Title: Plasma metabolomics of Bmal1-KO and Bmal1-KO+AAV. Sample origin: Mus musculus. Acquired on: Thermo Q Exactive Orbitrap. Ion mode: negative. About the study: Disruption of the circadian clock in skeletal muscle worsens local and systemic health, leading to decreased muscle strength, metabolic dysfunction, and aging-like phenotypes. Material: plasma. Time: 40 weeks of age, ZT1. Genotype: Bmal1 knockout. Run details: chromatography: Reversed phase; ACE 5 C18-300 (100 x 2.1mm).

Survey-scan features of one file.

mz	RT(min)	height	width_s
275.052	3.02	2.0e5	4
577.100	3.02	1.5e5	3
152.035	3.02	1.3e5	4
259.057	3.02	1.1e5	5
312.053	3.02	4.5e5	5
96.960	3.03	1.7e5	3
369.007	3.03	1.1e5	6
301.021	3.03	1.1e5	5
90.027	3.03	2.3e5	35
359.109	3.04	3.7e5	5
320.093	3.07	9.3e4	5
96.960	3.08	1.5e5	26
158.978	3.09	3.4e5	49
353.048	3.11	1.2e5	5
202.108	3.15	2.6e5	6
292.140	3.16	6.0e5	6
231.051	3.16	1.6e5	4
360.128	3.16	1.1e5	5
96.969	3.17	1.5e5	29
189.088	3.17	2.3e5	5
138.020	3.18	2.5e5	5
229.032	3.18	1.5e5	5
251.015	3.19	1.1e5	8
116.043	3.19	2.1e5	11
183.027	3.20	4.7e5	11
167.035	3.20	3.3e5	5
227.053	3.20	1.1e5	11
238.094	3.28	1.2e5	5
194.068	3.28	1.0e5	5
215.053	3.30	1.6e5	5
147.066	3.31	8.3e5	5
257.089	3.33	1.2e5	4
190.928	3.34	2.7e5	48
146.938	3.35	2.7e5	49
180.052	3.37	1.4e5	5
150.983	3.37	1.1e5	28
85.029	3.39	1.5e5	5
129.019	3.39	8.8e5	6
173.009	3.39	4.1e5	6
194.991	3.39	1.5e5	6
